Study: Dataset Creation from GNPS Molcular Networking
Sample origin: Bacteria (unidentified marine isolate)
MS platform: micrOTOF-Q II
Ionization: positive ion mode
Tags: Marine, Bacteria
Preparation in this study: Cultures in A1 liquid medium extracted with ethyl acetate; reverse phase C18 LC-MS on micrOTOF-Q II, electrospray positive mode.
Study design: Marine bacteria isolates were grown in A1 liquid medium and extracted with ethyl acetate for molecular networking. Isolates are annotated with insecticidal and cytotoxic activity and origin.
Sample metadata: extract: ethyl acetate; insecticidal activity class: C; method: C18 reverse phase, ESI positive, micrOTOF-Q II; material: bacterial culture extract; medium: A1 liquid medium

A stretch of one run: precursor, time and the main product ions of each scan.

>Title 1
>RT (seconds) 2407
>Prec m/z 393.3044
#M/Z	I(rel)
98.0888	400
121.0346	209
149.0199	428
266.8399	247
269.0214	324
293.2097	343
300.2408	286
301.1421	409
377.3318	219
379.2756	1000
381.2871	305
390.8301	276
390.9411	219
391.3025	286
$$$$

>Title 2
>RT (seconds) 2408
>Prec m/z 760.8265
#M/Z	I(rel)
158.9633	125
286.0121	69
303.9486	73
352.8955	1000
354.8907	225
361.0327	73
371.0866	69
378.8175	85
389.1176	69
430.9146	585
431.9071	115
489.1227	76
505.1091	86
564.8698	91
$$$$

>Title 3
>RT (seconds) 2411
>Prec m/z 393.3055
#M/Z	I(rel)
110.0570	625
129.0733	719
133.0952	656
149.0309	1000
165.9656	391
169.0413	656
180.0135	687
252.0492	672
297.0868	438
297.9136	250
313.2161	547
364.2520	375
377.2627	406
379.2847	844
$$$$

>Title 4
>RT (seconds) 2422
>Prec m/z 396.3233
#M/Z	I(rel)
119.0846	176
259.1250	250
261.1393	426
269.1577	398
282.9286	342
302.1123	361
308.0749	324
338.1684	213
350.2730	232
352.1091	342
360.2691	342
372.9860	454
373.9034	463
394.3044	1000
$$$$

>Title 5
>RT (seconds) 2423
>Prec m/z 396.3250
#M/Z	I(rel)
98.0908	663
109.1006	229
260.1314	283
262.0172	331
264.0536	259
301.1534	265
325.0451	235
361.2620	265
376.0718	295
377.3086	289
379.2726	259
380.2826	385
393.2733	259
394.3019	1000
$$$$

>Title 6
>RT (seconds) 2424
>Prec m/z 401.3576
#M/Z	I(rel)
98.0938	1000
99.1040	74
109.0694	110
110.0581	71
117.0694	71
126.1259	90
141.1131	71
161.1247	78
255.2064	85
288.0842	135
327.7138	85
398.3189	142
399.3286	845
401.3558	936
$$$$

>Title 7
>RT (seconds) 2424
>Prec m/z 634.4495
#M/Z	I(rel)
91.0522	273
131.0864	267
158.0637	250
335.2571	341
369.9138	273
384.0565	278
385.1565	239
393.2891	426
407.1611	273
432.9536	335
465.2973	244
473.2926	239
617.4218	1000
618.4153	267
$$$$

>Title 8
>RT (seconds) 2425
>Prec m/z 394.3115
#M/Z	I(rel)
105.0663	59
121.0313	86
252.0295	50
275.1558	66
285.0748	62
292.0047	53
333.2942	56
354.9404	63
356.9895	65
367.1126	55
379.2853	138
380.2960	58
392.3147	63
394.3104	1000
$$$$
